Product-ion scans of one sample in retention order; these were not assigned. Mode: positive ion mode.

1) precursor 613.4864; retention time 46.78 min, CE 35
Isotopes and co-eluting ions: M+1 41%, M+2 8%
mass/charge | 199.1899 | 259.1705 | 295.3165 | 313.3409 | 323.3720 | 335.3403 | 337.3021 | 341.3019 | 355.2830 | 369.3715 | 397.4701 | 429.3356 | 443.4450 | 475.2353 | 489.4680 | 491.4263 | 503.4005 | 511.3663 | 517.4493 | 521.4543 | 529.3957 | 531.3918 | 539.3983 | 543.4552 | 557.4457 | 559.4570 | 577.5104 | 595.4317
Relative | 5 | 4 | 5 | 5 | 4 | 9 | 14 | 6 | 4 | 5 | 5 | 5 | 4 | 6 | 9 | 7 | 23 | 4 | 7 | 47 | 7 | 7 | 29 | 7 | 7 | 5 | 9 | 100

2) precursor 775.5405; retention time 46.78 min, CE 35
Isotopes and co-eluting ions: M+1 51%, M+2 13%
mass/charge | 335.2545 | 405.3474 | 479.3076 | 595.4843 | 611.6270 | 613.4946 | 637.4827 | 655.4982 | 679.5079 | 697.3842 | 703.4438 | 721.5298 | 739.4609 | 757.3472
Relative | 4 | 7 | 5 | 3 | 4 | 100 | 3 | 4 | 5 | 8 | 5 | 16 | 19 | 49

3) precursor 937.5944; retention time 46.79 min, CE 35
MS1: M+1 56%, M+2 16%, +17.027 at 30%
mass/charge | 405.3745 | 519.2634 | 659.4187 | 677.2695 | 681.4721 | 682.5289 | 775.6027
Relative | 3 | 8 | 43 | 3 | 100 | 11 | 9

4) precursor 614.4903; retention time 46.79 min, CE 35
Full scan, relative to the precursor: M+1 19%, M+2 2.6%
mass/charge | 259.2276 | 333.3047 | 335.3039 | 337.3075 | 351.3915 | 355.1555 | 383.3141 | 397.4121 | 447.3285 | 451.3967 | 461.4070 | 475.2855 | 477.4063 | 489.2607 | 503.4019 | 504.4428 | 515.4949 | 521.4298 | 522.5162 | 529.4454 | 539.4578 | 540.3738 | 543.3428 | 557.3716 | 559.5032 | 577.5192 | 595.4598 | 596.4495
Relative | 5 | 7 | 16 | 11 | 5 | 6 | 5 | 5 | 4 | 5 | 4 | 8 | 6 | 12 | 23 | 11 | 6 | 60 | 18 | 7 | 24 | 11 | 8 | 13 | 6 | 8 | 100 | 44

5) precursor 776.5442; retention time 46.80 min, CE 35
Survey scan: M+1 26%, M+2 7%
mass/charge | 267.1523 | 281.0794 | 296.9992 | 355.0708 | 370.9553 | 429.0406 | 444.9229 | 479.4906 | 488.3661 | 502.9181 | 518.8549 | 559.3898 | 595.5878 | 611.3828 | 613.4294 | 614.6531 | 625.6088 | 635.3116 | 637.5021 | 645.2704 | 702.1082 | 703.4525 | 721.4789 | 722.5171 | 739.6686 | 740.5134 | 757.4053 | 758.5521
Relative | 7 | 18 | 5 | 7 | 7 | 9 | 8 | 5 | 14 | 21 | 6 | 4 | 9 | 6 | 100 | 72 | 4 | 4 | 4 | 6 | 7 | 6 | 12 | 14 | 17 | 31 | 29 | 30

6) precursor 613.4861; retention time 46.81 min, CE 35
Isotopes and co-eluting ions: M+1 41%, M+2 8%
mass/charge | 199.1981 | 227.2812 | 259.2967 | 313.3235 | 327.3015 | 333.2732 | 335.3306 | 337.3064 | 365.3418 | 369.3010 | 383.2720 | 417.3802 | 451.4194 | 475.2900 | 489.4463 | 503.4894 | 515.3630 | 517.4036 | 521.4970 | 529.4762 | 531.4949 | 539.4896 | 543.4225 | 555.5019 | 557.3531 | 559.4980 | 577.5026 | 595.4417
Relative | 5 | 4 | 4 | 5 | 4 | 7 | 11 | 10 | 4 | 5 | 5 | 4 | 5 | 5 | 11 | 20 | 6 | 7 | 48 | 6 | 5 | 26 | 6 | 5 | 8 | 5 | 7 | 100

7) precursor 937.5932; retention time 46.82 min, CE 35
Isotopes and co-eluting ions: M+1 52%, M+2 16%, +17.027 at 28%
mass/charge | 301.3170 | 497.1849 | 519.1835 | 659.3358 | 660.4955 | 681.3981 | 682.4976 | 775.4965
Relative | 4 | 5 | 11 | 46 | 5 | 100 | 12 | 17

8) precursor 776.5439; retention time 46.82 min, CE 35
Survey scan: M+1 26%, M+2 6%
mass/charge | 281.1042 | 297.1311 | 341.1839 | 355.0736 | 370.9734 | 428.9514 | 444.9816 | 488.3991 | 502.4705 | 503.2701 | 518.5405 | 586.4233 | 596.5300 | 611.5128 | 612.5015 | 613.5549 | 614.5416 | 702.1221 | 703.3282 | 721.5147 | 722.5356 | 739.5057 | 740.5681 | 757.3759 | 758.3630
Relative | 17 | 4 | 5 | 10 | 12 | 11 | 8 | 6 | 10 | 8 | 4 | 3 | 4 | 12 | 6 | 100 | 54 | 10 | 5 | 9 | 3 | 31 | 25 | 29 | 24

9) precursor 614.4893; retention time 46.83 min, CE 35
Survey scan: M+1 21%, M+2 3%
mass/charge | 227.1657 | 327.1770 | 333.3349 | 335.3073 | 337.3178 | 355.3179 | 369.3846 | 429.2834 | 437.4016 | 475.3445 | 477.3647 | 489.2750 | 501.3741 | 503.4407 | 504.4647 | 515.3892 | 517.4225 | 521.4041 | 522.5269 | 529.3996 | 531.4793 | 539.4415 | 540.4976 | 543.4117 | 557.3951 | 577.4883 | 595.4321 | 596.4487
Relative | 4 | 5 | 5 | 9 | 8 | 7 | 5 | 5 | 5 | 8 | 4 | 12 | 5 | 24 | 6 | 6 | 5 | 47 | 20 | 10 | 6 | 32 | 13 | 10 | 9 | 12 | 100 | 44

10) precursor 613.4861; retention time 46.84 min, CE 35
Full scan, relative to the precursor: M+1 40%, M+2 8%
mass/charge | 227.1798 | 261.3054 | 313.1401 | 333.3647 | 335.4116 | 337.3883 | 355.2554 | 369.3870 | 409.3750 | 449.4032 | 451.4031 | 461.5280 | 475.3870 | 477.5024 | 489.2700 | 503.3575 | 515.4587 | 517.4474 | 521.3865 | 529.3841 | 539.4621 | 543.3984 | 555.4349 | 557.4255 | 571.5395 | 577.5651 | 585.4360 | 595.4310
Relative | 5 | 5 | 5 | 6 | 11 | 9 | 4 | 4 | 4 | 4 | 4 | 4 | 5 | 4 | 12 | 19 | 5 | 5 | 46 | 8 | 29 | 5 | 4 | 8 | 4 | 11 | 4 | 100

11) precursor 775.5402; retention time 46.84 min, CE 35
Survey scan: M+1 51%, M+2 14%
mass/charge | 335.1821 | 405.2894 | 461.2986 | 479.3094 | 595.3951 | 611.4033 | 613.0029 | 613.6140 | 625.4976 | 655.5050 | 679.2850 | 683.3745 | 685.5801 | 697.2402 | 703.4083 | 721.3520 | 739.4636 | 757.3882 | 758.9430
Relative | 6 | 5 | 4 | 8 | 12 | 6 | 13 | 100 | 3 | 4 | 5 | 4 | 5 | 8 | 7 | 23 | 33 | 47 | 3

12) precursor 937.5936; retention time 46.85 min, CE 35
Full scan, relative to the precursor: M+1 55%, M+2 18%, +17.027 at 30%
mass/charge | 405.1599 | 497.2930 | 519.3511 | 659.4202 | 681.3854 | 682.3353 | 775.6240 | 856.3382
Relative | 4 | 4 | 5 | 42 | 100 | 8 | 15 | 9

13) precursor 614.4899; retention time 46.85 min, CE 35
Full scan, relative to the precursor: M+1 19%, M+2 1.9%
mass/charge | 227.2507 | 241.2581 | 261.2646 | 299.3419 | 333.2153 | 335.3665 | 337.2822 | 338.3519 | 339.3972 | 355.3677 | 475.3950 | 489.3917 | 490.5149 | 491.4739 | 503.2833 | 504.3817 | 517.4005 | 521.3858 | 522.5248 | 529.3937 | 531.3751 | 539.4234 | 540.4499 | 543.2807 | 557.5588 | 577.4834 | 595.4845 | 596.4847
Relative | 5 | 7 | 5 | 5 | 6 | 13 | 11 | 6 | 5 | 6 | 6 | 8 | 6 | 5 | 24 | 10 | 5 | 43 | 22 | 8 | 5 | 34 | 16 | 5 | 8 | 8 | 100 | 52

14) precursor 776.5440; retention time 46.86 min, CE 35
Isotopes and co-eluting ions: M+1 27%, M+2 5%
mass/charge | 281.1726 | 297.2172 | 355.1058 | 370.9927 | 429.0049 | 444.8660 | 488.3143 | 498.2224 | 502.9418 | 518.7953 | 521.2885 | 595.2617 | 606.5483 | 611.4798 | 613.3573 | 614.5300 | 617.7254 | 627.4070 | 637.3686 | 680.7249 | 702.5777 | 721.5632 | 722.6119 | 732.0917 | 739.5533 | 740.5509 | 757.8775 | 758.5821
Relative | 17 | 5 | 4 | 8 | 11 | 9 | 18 | 3 | 11 | 5 | 4 | 6 | 4 | 8 | 100 | 61 | 3 | 3 | 9 | 4 | 7 | 7 | 6 | 4 | 24 | 28 | 8 | 12

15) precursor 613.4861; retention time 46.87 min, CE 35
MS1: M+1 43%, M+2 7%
mass/charge | 241.1857 | 261.2602 | 317.2658 | 323.2563 | 327.2047 | 333.3474 | 335.3549 | 337.3190 | 341.4083 | 365.4154 | 397.3594 | 411.3005 | 423.3701 | 475.3464 | 489.2776 | 491.3794 | 503.3393 | 515.3752 | 517.4551 | 521.4471 | 529.4660 | 531.4510 | 539.4211 | 543.4012 | 557.4611 | 559.5137 | 577.4044 | 595.3998
Relative | 5 | 4 | 4 | 4 | 5 | 8 | 11 | 14 | 5 | 4 | 4 | 4 | 4 | 6 | 11 | 4 | 22 | 5 | 8 | 47 | 7 | 4 | 29 | 8 | 7 | 4 | 9 | 100

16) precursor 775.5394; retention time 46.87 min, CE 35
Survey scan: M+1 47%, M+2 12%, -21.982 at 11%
mass/charge | 335.3441 | 405.2233 | 595.5947 | 611.4210 | 613.4437 | 637.3406 | 655.4664 | 679.6539 | 697.3691 | 703.4626 | 721.4571 | 739.4930 | 756.5755 | 757.4525
Relative | 3 | 8 | 4 | 6 | 100 | 6 | 4 | 4 | 7 | 7 | 17 | 18 | 5 | 43

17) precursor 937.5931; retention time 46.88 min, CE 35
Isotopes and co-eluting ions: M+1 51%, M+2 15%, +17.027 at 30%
mass/charge | 497.3642 | 519.3881 | 659.3894 | 660.3261 | 681.3911 | 682.5015 | 775.6058
Relative | 3 | 6 | 44 | 4 | 100 | 14 | 14

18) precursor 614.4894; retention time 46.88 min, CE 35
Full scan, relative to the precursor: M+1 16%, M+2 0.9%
mass/charge | 241.1944 | 333.3020 | 334.8016 | 335.4163 | 337.2936 | 355.2088 | 369.2514 | 383.3506 | 415.3801 | 429.2841 | 475.3710 | 489.3717 | 503.4463 | 504.4525 | 515.4462 | 521.4014 | 522.4128 | 529.3764 | 531.3854 | 539.4866 | 540.4116 | 543.3613 | 544.4763 | 557.4462 | 559.5021 | 577.4876 | 595.3770 | 596.4388
Relative | 6 | 6 | 4 | 8 | 10 | 5 | 5 | 6 | 5 | 5 | 7 | 12 | 22 | 9 | 4 | 46 | 20 | 10 | 5 | 27 | 13 | 8 | 4 | 9 | 5 | 10 | 100 | 42

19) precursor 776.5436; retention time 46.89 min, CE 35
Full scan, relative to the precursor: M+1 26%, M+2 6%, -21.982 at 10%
mass/charge | 267.0833 | 281.0862 | 297.0241 | 341.0611 | 355.1176 | 370.9111 | 428.9617 | 445.0391 | 488.2512 | 498.1248 | 502.7619 | 518.9169 | 520.9409 | 544.5428 | 595.5169 | 596.3519 | 612.5755 | 613.5505 | 614.5822 | 656.1440 | 662.2908 | 680.4606 | 702.1433 | 722.6107 | 739.6736 | 740.6335 | 757.4335 | 758.4688
Relative | 6 | 23 | 8 | 11 | 15 | 11 | 14 | 6 | 18 | 7 | 28 | 8 | 8 | 6 | 5 | 6 | 9 | 100 | 86 | 7 | 6 | 10 | 8 | 12 | 22 | 34 | 21 | 28

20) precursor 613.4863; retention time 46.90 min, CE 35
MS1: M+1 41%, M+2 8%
mass/charge | 241.2602 | 309.3226 | 315.2914 | 323.2573 | 333.2834 | 335.2648 | 337.3002 | 395.3760 | 401.3198 | 405.3599 | 409.3574 | 473.4171 | 475.4315 | 477.2747 | 485.4350 | 489.5140 | 501.4904 | 503.3566 | 515.4146 | 517.4640 | 521.5248 | 525.4684 | 529.4938 | 539.4948 | 543.3068 | 557.5307 | 577.4057 | 595.4423
Relative | 6 | 5 | 5 | 4 | 8 | 13 | 13 | 4 | 5 | 5 | 6 | 5 | 8 | 5 | 5 | 15 | 7 | 26 | 7 | 8 | 58 | 5 | 12 | 34 | 6 | 12 | 6 | 100

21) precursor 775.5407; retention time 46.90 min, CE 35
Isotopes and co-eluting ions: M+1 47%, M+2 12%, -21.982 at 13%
mass/charge | 335.3360 | 387.2937 | 423.2162 | 461.3821 | 595.4947 | 611.4597 | 613.4568 | 655.4271 | 679.4263 | 697.4401 | 703.4565 | 721.4184 | 739.3978 | 757.3344
Relative | 6 | 3 | 3 | 4 | 4 | 8 | 100 | 5 | 6 | 6 | 6 | 20 | 25 | 50

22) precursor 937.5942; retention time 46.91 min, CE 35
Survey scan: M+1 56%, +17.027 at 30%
mass/charge | 497.5108 | 519.2479 | 613.2379 | 659.4039 | 660.3198 | 681.3810 | 682.4193 | 775.5668 | 856.6660
Relative | 3 | 9 | 4 | 41 | 8 | 100 | 12 | 11 | 4

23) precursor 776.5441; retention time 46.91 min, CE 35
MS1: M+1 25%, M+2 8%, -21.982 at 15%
mass/charge | 265.0592 | 267.0671 | 281.1577 | 317.2607 | 341.1558 | 355.1417 | 370.9758 | 429.1445 | 445.0328 | 488.1603 | 497.3231 | 502.8593 | 518.9903 | 596.4259 | 611.4145 | 613.4716 | 614.3912 | 635.4667 | 655.9545 | 679.6066 | 698.6248 | 701.8718 | 721.4136 | 722.4280 | 739.6250 | 740.6048 | 757.3725 | 758.4261
Relative | 3 | 4 | 22 | 5 | 15 | 11 | 9 | 12 | 8 | 13 | 5 | 15 | 6 | 5 | 6 | 100 | 57 | 4 | 5 | 5 | 4 | 4 | 9 | 10 | 16 | 36 | 20 | 23

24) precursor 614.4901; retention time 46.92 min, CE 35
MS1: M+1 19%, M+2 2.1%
mass/charge | 227.2144 | 241.2206 | 323.3824 | 333.3989 | 335.2864 | 337.2977 | 397.3725 | 411.4968 | 429.2729 | 447.4205 | 475.4272 | 489.3535 | 490.2893 | 503.3489 | 504.4125 | 511.3848 | 521.4365 | 522.5430 | 529.4334 | 531.5110 | 539.4246 | 540.5139 | 543.5054 | 557.4991 | 577.4348 | 578.4996 | 595.4542 | 596.4640
Relative | 5 | 6 | 5 | 6 | 11 | 9 | 5 | 5 | 5 | 5 | 7 | 15 | 5 | 19 | 10 | 5 | 54 | 24 | 6 | 5 | 29 | 12 | 7 | 7 | 11 | 6 | 100 | 53

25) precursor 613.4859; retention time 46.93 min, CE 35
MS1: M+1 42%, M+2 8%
mass/charge | 241.1804 | 323.3073 | 329.3235 | 333.3249 | 335.3379 | 337.3712 | 341.3098 | 355.3577 | 383.4065 | 423.4187 | 433.3408 | 437.4378 | 461.4619 | 463.4283 | 475.3367 | 489.5520 | 503.3753 | 515.4367 | 517.3385 | 521.4771 | 529.4146 | 531.4480 | 539.3770 | 543.4561 | 557.4896 | 571.4567 | 577.4360 | 595.4404
Relative | 6 | 5 | 4 | 9 | 12 | 9 | 4 | 6 | 4 | 5 | 5 | 6 | 4 | 4 | 5 | 10 | 21 | 6 | 6 | 51 | 8 | 6 | 31 | 9 | 8 | 4 | 9 | 100

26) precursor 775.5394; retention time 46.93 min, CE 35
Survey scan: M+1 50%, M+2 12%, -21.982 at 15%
mass/charge | 335.2339 | 405.3469 | 443.2991 | 461.3381 | 497.2618 | 595.4701 | 611.5828 | 613.5587 | 655.3226 | 679.3536 | 697.3789 | 703.3820 | 721.3129 | 739.5087 | 757.3478
Relative | 6 | 6 | 4 | 3 | 3 | 7 | 5 | 100 | 4 | 4 | 10 | 8 | 12 | 22 | 50

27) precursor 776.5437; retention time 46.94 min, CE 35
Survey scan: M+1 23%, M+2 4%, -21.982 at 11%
mass/charge | 267.1709 | 281.1437 | 296.7927 | 317.3042 | 341.1076 | 355.1110 | 370.9951 | 388.4387 | 405.3843 | 429.0365 | 445.0595 | 476.7584 | 488.3442 | 497.2176 | 502.9395 | 518.8008 | 611.4966 | 613.4438 | 614.4858 | 635.3616 | 698.4438 | 702.0566 | 722.4691 | 739.4153 | 740.5140 | 744.4408 | 757.2839 | 758.3203
Relative | 7 | 54 | 5 | 6 | 14 | 12 | 17 | 5 | 7 | 19 | 17 | 5 | 21 | 5 | 29 | 9 | 8 | 98 | 100 | 6 | 7 | 10 | 13 | 23 | 46 | 7 | 19 | 48

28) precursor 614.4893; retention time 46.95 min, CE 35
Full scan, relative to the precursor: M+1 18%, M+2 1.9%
mass/charge | 269.2473 | 315.0686 | 317.2438 | 333.2862 | 335.1895 | 337.3795 | 341.4097 | 355.2349 | 383.3495 | 421.2841 | 475.4410 | 489.4343 | 501.2307 | 503.4291 | 504.4342 | 517.5338 | 521.4426 | 522.4626 | 529.3736 | 530.3885 | 539.4656 | 540.5552 | 543.3773 | 557.3043 | 577.5176 | 578.5245 | 595.4427 | 596.4740
Relative | 5 | 5 | 5 | 6 | 9 | 13 | 5 | 7 | 5 | 6 | 5 | 12 | 5 | 23 | 12 | 5 | 52 | 18 | 7 | 5 | 27 | 12 | 10 | 10 | 8 | 5 | 100 | 43

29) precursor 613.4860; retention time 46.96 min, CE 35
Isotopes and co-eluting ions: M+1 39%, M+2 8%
mass/charge | 241.2835 | 243.1934 | 313.3557 | 333.3738 | 335.3284 | 337.2888 | 341.3920 | 351.2333 | 355.2844 | 383.4279 | 395.3263 | 461.3531 | 475.4366 | 477.3979 | 487.4273 | 489.4238 | 491.4362 | 503.3992 | 515.4441 | 517.4205 | 521.4946 | 529.3848 | 539.4650 | 543.4648 | 557.4836 | 559.5104 | 577.6165 | 595.4238
Relative | 4 | 3 | 3 | 7 | 8 | 11 | 4 | 8 | 6 | 3 | 4 | 4 | 5 | 3 | 4 | 12 | 4 | 19 | 4 | 7 | 47 | 7 | 25 | 7 | 5 | 4 | 7 | 100

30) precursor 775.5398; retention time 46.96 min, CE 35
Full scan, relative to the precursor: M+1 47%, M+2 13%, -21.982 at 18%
mass/charge | 327.3127 | 369.2361 | 405.0367 | 611.5294 | 613.5770 | 655.4397 | 679.5618 | 697.3183 | 703.3063 | 721.4716 | 739.4951 | 756.7167 | 757.4406
Relative | 5 | 6 | 4 | 4 | 100 | 4 | 5 | 7 | 5 | 17 | 25 | 4 | 34

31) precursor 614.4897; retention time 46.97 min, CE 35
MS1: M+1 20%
mass/charge | 199.0372 | 255.2929 | 261.2977 | 313.3259 | 333.2399 | 335.2670 | 337.3352 | 341.3739 | 355.4236 | 437.2906 | 443.3615 | 475.3690 | 487.3245 | 489.3867 | 490.3506 | 503.2241 | 504.3649 | 517.4230 | 521.4603 | 522.4799 | 529.4651 | 539.3739 | 540.4620 | 543.3629 | 557.3528 | 577.4396 | 595.4543 | 596.5393
Relative | 5 | 5 | 5 | 5 | 5 | 10 | 11 | 5 | 7 | 5 | 5 | 7 | 6 | 11 | 8 | 21 | 9 | 6 | 49 | 23 | 8 | 29 | 13 | 9 | 8 | 11 | 100 | 53

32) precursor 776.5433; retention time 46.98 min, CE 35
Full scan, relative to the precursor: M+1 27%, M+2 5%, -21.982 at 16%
mass/charge | 267.2469 | 281.0919 | 296.8509 | 341.1827 | 355.0803 | 371.0107 | 423.3708 | 428.9241 | 444.9752 | 488.4148 | 502.8233 | 518.7322 | 595.6066 | 611.5219 | 612.8166 | 613.4627 | 614.5986 | 626.6444 | 637.1661 | 645.8999 | 702.5009 | 703.5233 | 721.5244 | 722.3732 | 739.4940 | 740.4626 | 757.4165 | 758.4532
Relative | 4 | 34 | 8 | 13 | 9 | 11 | 4 | 19 | 12 | 11 | 22 | 6 | 6 | 4 | 7 | 100 | 57 | 4 | 7 | 4 | 8 | 7 | 15 | 11 | 22 | 32 | 33 | 32

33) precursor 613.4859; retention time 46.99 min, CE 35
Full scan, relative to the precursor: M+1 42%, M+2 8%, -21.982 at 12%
mass/charge | 241.2625 | 313.2007 | 333.2197 | 335.3032 | 337.3658 | 341.2799 | 351.3687 | 355.3013 | 367.4047 | 391.3945 | 437.2997 | 463.3627 | 475.3531 | 487.3096 | 489.3568 | 503.4529 | 505.3640 | 511.4704 | 515.5358 | 517.4276 | 521.3956 | 529.5486 | 531.5754 | 539.5103 | 543.3350 | 557.5125 | 577.6155 | 595.4006
Relative | 6 | 4 | 7 | 16 | 8 | 7 | 5 | 6 | 4 | 6 | 5 | 4 | 5 | 7 | 12 | 27 | 4 | 5 | 5 | 9 | 56 | 8 | 5 | 34 | 8 | 9 | 8 | 100

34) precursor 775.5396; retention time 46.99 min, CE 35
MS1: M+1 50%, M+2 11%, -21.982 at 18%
mass/charge | 335.3504 | 405.1575 | 479.3286 | 595.3881 | 611.3974 | 613.5587 | 625.5753 | 655.4056 | 679.4780 | 697.3998 | 703.6094 | 721.5284 | 739.3653 | 757.3568
Relative | 5 | 8 | 4 | 4 | 6 | 100 | 3 | 4 | 5 | 8 | 6 | 22 | 23 | 51

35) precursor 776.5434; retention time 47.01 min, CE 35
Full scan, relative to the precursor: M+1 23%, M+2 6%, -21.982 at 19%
mass/charge | 249.0274 | 281.1676 | 296.9122 | 341.0933 | 349.1631 | 355.1281 | 370.9892 | 428.9718 | 444.9817 | 488.3605 | 502.9197 | 612.8165 | 613.4826 | 614.4714 | 625.4927 | 655.6176 | 679.5676 | 697.4279 | 702.0423 | 702.9989 | 704.7534 | 721.4611 | 722.5599 | 739.5970 | 740.5076 | 743.9270 | 757.5851 | 758.4949
Relative | 6 | 31 | 5 | 8 | 7 | 10 | 27 | 22 | 17 | 29 | 28 | 5 | 100 | 50 | 5 | 5 | 5 | 6 | 14 | 12 | 6 | 14 | 14 | 27 | 42 | 5 | 25 | 24

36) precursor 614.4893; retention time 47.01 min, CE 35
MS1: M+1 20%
mass/charge | 241.2297 | 259.2168 | 335.2789 | 337.3129 | 355.2631 | 369.3546 | 383.4189 | 475.3922 | 489.4885 | 490.5060 | 491.5143 | 501.4221 | 503.4041 | 504.4047 | 515.4250 | 517.4516 | 521.3999 | 522.4957 | 529.4591 | 539.4327 | 540.4660 | 543.3458 | 557.4257 | 559.5742 | 571.5831 | 577.4288 | 595.4550 | 596.4819
Relative | 5 | 5 | 9 | 10 | 6 | 7 | 5 | 6 | 9 | 5 | 5 | 5 | 19 | 7 | 5 | 8 | 52 | 19 | 11 | 31 | 13 | 8 | 10 | 7 | 5 | 10 | 100 | 47

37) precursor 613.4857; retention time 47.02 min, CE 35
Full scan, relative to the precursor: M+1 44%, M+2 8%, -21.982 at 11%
mass/charge | 213.2169 | 241.1698 | 333.4091 | 335.3260 | 337.3350 | 341.3795 | 355.3561 | 369.4194 | 433.3652 | 451.4504 | 461.3623 | 475.4045 | 477.4468 | 487.3400 | 489.3136 | 501.3748 | 503.4355 | 515.3603 | 517.4337 | 521.4966 | 529.3918 | 531.4168 | 539.5040 | 543.5015 | 557.4048 | 571.3953 | 577.5963 | 595.3830
Relative | 4 | 6 | 8 | 10 | 11 | 6 | 4 | 5 | 5 | 4 | 4 | 7 | 4 | 4 | 11 | 5 | 22 | 7 | 5 | 47 | 8 | 6 | 26 | 9 | 10 | 4 | 10 | 100

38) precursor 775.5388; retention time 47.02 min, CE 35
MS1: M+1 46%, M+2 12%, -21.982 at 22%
mass/charge | 335.1421 | 351.2957 | 387.2311 | 405.2791 | 479.3412 | 595.4652 | 613.4611 | 625.3112 | 697.2796 | 703.3843 | 721.4645 | 739.4774 | 757.3256
Relative | 3 | 3 | 4 | 7 | 5 | 6 | 100 | 4 | 8 | 6 | 15 | 20 | 41

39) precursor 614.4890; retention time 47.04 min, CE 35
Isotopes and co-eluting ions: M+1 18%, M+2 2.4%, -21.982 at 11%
mass/charge | 241.2629 | 299.2962 | 327.3376 | 333.2278 | 335.3271 | 337.3530 | 383.4213 | 397.4583 | 475.3352 | 477.3181 | 489.4199 | 490.4347 | 501.4926 | 503.4221 | 504.5280 | 515.4912 | 517.5292 | 521.4001 | 522.4824 | 529.4478 | 539.4310 | 540.5418 | 543.4344 | 557.4723 | 559.4391 | 577.4350 | 595.4335 | 596.5096
Relative | 4 | 4 | 4 | 7 | 11 | 9 | 5 | 5 | 8 | 4 | 11 | 5 | 4 | 20 | 9 | 8 | 6 | 47 | 18 | 8 | 31 | 9 | 8 | 7 | 5 | 7 | 100 | 42

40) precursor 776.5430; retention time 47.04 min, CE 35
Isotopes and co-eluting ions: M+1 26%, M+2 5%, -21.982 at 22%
mass/charge | 264.7724 | 267.0744 | 281.1821 | 317.2344 | 341.1486 | 355.1346 | 369.1738 | 371.0267 | 421.4967 | 429.0327 | 444.9258 | 488.2644 | 502.7588 | 518.9544 | 613.4986 | 614.6127 | 635.6324 | 646.2259 | 656.7142 | 702.4010 | 704.4850 | 721.4687 | 722.4924 | 739.7486 | 740.6547 | 757.2931 | 757.9512 | 758.5875
Relative | 5 | 12 | 56 | 6 | 10 | 18 | 5 | 23 | 5 | 27 | 27 | 23 | 36 | 8 | 78 | 100 | 9 | 6 | 5 | 8 | 6 | 8 | 12 | 32 | 60 | 17 | 7 | 30

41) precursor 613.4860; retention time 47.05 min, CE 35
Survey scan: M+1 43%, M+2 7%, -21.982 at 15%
mass/charge | 241.2666 | 259.2968 | 317.3884 | 333.3320 | 335.3851 | 337.2925 | 341.3429 | 351.4224 | 355.3391 | 365.1378 | 429.4503 | 461.5348 | 463.2993 | 485.5830 | 489.2518 | 501.3965 | 503.4241 | 505.4373 | 511.3818 | 515.4507 | 517.4897 | 521.4068 | 529.4334 | 539.4894 | 543.4123 | 557.4194 | 577.5097 | 595.4639
Relative | 6 | 5 | 7 | 7 | 13 | 12 | 6 | 4 | 5 | 5 | 4 | 5 | 5 | 6 | 14 | 5 | 17 | 4 | 5 | 7 | 6 | 47 | 5 | 30 | 6 | 9 | 7 | 100

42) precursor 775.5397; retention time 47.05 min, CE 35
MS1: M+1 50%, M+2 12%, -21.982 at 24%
mass/charge | 335.3622 | 405.2457 | 461.2979 | 479.2337 | 497.1125 | 611.4902 | 613.4756 | 625.4627 | 679.4561 | 697.4083 | 701.9101 | 703.4877 | 721.4286 | 739.4337 | 756.8019 | 757.4451
Relative | 3 | 5 | 4 | 4 | 3 | 6 | 100 | 3 | 6 | 10 | 6 | 5 | 13 | 23 | 6 | 38

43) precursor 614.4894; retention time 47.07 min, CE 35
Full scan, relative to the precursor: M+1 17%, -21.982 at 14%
mass/charge | 199.1487 | 241.2713 | 323.2798 | 333.2861 | 335.2954 | 337.3516 | 341.3865 | 355.2485 | 369.4335 | 383.4575 | 475.4417 | 489.4552 | 490.4457 | 501.3520 | 503.3014 | 504.4260 | 517.4563 | 521.4698 | 522.5403 | 529.3828 | 539.4233 | 540.5098 | 543.4778 | 557.5040 | 558.4518 | 577.4998 | 595.4095 | 596.4181
Relative | 5 | 7 | 6 | 5 | 12 | 9 | 5 | 5 | 5 | 6 | 10 | 14 | 4 | 4 | 24 | 12 | 4 | 45 | 16 | 7 | 26 | 14 | 7 | 10 | 7 | 8 | 100 | 52

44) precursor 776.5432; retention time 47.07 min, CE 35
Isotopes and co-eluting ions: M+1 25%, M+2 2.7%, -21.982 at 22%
mass/charge | 264.9974 | 267.0530 | 281.1345 | 317.2562 | 341.1388 | 355.2383 | 371.0193 | 429.0665 | 444.9210 | 488.3147 | 502.4496 | 503.1866 | 518.7292 | 611.4372 | 612.9929 | 613.6060 | 614.5678 | 617.5305 | 679.4019 | 701.7240 | 702.3655 | 721.6792 | 722.6238 | 740.2051 | 740.8764 | 757.5711 | 758.5176 | 766.8812
Relative | 7 | 7 | 69 | 10 | 13 | 37 | 26 | 43 | 43 | 52 | 18 | 34 | 17 | 11 | 19 | 76 | 100 | 7 | 9 | 9 | 11 | 7 | 16 | 76 | 26 | 36 | 33 | 8

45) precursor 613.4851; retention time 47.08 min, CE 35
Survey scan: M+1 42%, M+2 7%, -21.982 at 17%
mass/charge | 259.2512 | 261.2837 | 313.2967 | 333.1766 | 335.2682 | 337.3129 | 341.3797 | 369.2854 | 401.4360 | 421.4263 | 447.4828 | 475.5356 | 477.4708 | 489.3966 | 497.5261 | 503.3828 | 515.3810 | 517.4831 | 519.4308 | 521.5308 | 529.3250 | 531.3405 | 539.4321 | 543.4745 | 557.4092 | 559.4319 | 577.5907 | 595.5339
Relative | 5 | 4 | 5 | 5 | 10 | 10 | 4 | 4 | 4 | 4 | 3 | 5 | 7 | 11 | 4 | 19 | 5 | 8 | 3 | 40 | 8 | 5 | 27 | 4 | 11 | 4 | 8 | 100

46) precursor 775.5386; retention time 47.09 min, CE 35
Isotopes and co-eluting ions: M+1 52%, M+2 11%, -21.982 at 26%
mass/charge | 335.3434 | 479.3726 | 611.6290 | 613.4625 | 637.4323 | 679.6091 | 685.6097 | 697.3304 | 703.5994 | 721.5237 | 739.5308 | 757.2875
Relative | 4 | 3 | 4 | 100 | 5 | 5 | 4 | 6 | 14 | 17 | 25 | 48

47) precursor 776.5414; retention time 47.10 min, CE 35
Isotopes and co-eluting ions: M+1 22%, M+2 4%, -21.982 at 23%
mass/charge | 249.0234 | 267.0868 | 281.1169 | 296.9988 | 327.0462 | 340.9779 | 355.1712 | 370.9357 | 429.0341 | 444.8546 | 461.4122 | 488.3282 | 502.4084 | 503.0297 | 518.6288 | 596.5291 | 611.4661 | 612.3497 | 613.4969 | 614.5439 | 635.5144 | 701.8593 | 721.6196 | 722.5672 | 739.7136 | 740.6099 | 757.5433 | 758.5285
Relative | 5 | 5 | 45 | 11 | 5 | 13 | 15 | 22 | 27 | 23 | 7 | 17 | 5 | 38 | 6 | 6 | 7 | 8 | 100 | 69 | 5 | 6 | 12 | 4 | 13 | 80 | 33 | 39

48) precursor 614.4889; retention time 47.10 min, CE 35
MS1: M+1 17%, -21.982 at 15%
mass/charge | 199.2491 | 241.2556 | 325.1606 | 333.3279 | 335.3369 | 337.3019 | 369.1829 | 387.3840 | 449.4390 | 475.3038 | 489.4337 | 503.3561 | 504.4127 | 515.5331 | 517.3245 | 521.4495 | 522.4498 | 529.4530 | 530.5201 | 539.4348 | 540.5029 | 543.3333 | 555.3811 | 557.4481 | 559.4289 | 577.5058 | 595.4672 | 596.5121
Relative | 4 | 5 | 5 | 5 | 8 | 10 | 5 | 4 | 5 | 6 | 7 | 18 | 10 | 8 | 6 | 49 | 21 | 11 | 5 | 24 | 11 | 5 | 6 | 6 | 6 | 7 | 100 | 48

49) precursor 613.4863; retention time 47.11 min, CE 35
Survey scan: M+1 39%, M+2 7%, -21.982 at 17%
mass/charge | 199.1323 | 259.3190 | 295.3197 | 317.3644 | 327.2559 | 333.3481 | 335.3277 | 337.2930 | 341.3450 | 351.3524 | 355.3521 | 369.3777 | 429.4057 | 447.4326 | 475.4755 | 487.4686 | 489.3056 | 501.2979 | 503.3870 | 517.5464 | 521.5125 | 529.4473 | 539.4064 | 543.4658 | 557.4304 | 559.5588 | 577.5255 | 595.4246
Relative | 4 | 6 | 5 | 5 | 4 | 7 | 9 | 12 | 4 | 4 | 7 | 4 | 5 | 4 | 6 | 4 | 11 | 5 | 22 | 7 | 54 | 8 | 31 | 6 | 6 | 4 | 9 | 100

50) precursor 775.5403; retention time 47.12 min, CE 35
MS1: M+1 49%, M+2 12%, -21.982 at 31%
mass/charge | 325.2095 | 335.2402 | 405.1816 | 461.5365 | 479.2743 | 486.7515 | 595.6336 | 611.4455 | 613.5626 | 655.3707 | 679.5125 | 697.4821 | 703.5714 | 721.3448 | 739.4561 | 756.6871 | 757.3039
Relative | 3 | 5 | 5 | 5 | 3 | 4 | 4 | 10 | 100 | 5 | 3 | 6 | 6 | 16 | 27 | 5 | 45

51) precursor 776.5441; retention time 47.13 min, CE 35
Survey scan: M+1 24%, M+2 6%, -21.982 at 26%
mass/charge | 267.1664 | 281.0925 | 296.8901 | 298.2507 | 324.9739 | 341.0987 | 355.0355 | 370.9014 | 429.0088 | 444.9772 | 488.3116 | 502.5002 | 503.1003 | 518.8885 | 521.4008 | 531.5944 | 595.5266 | 613.4633 | 614.5130 | 686.5660 | 697.4003 | 701.9829 | 721.5974 | 722.5854 | 739.9814 | 740.6044 | 757.6301 | 758.5737
Relative | 9 | 47 | 12 | 5 | 8 | 13 | 18 | 35 | 27 | 35 | 34 | 21 | 23 | 8 | 5 | 6 | 6 | 100 | 75 | 5 | 7 | 16 | 9 | 14 | 28 | 57 | 31 | 37

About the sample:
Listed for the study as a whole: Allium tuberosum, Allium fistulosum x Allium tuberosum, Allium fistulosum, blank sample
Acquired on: LTQ-FT (Thermo Fisher Scientific)
Sample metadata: cultivar: Nissatonegi; organism: Allium fistulosum; tissue: leaf
Study: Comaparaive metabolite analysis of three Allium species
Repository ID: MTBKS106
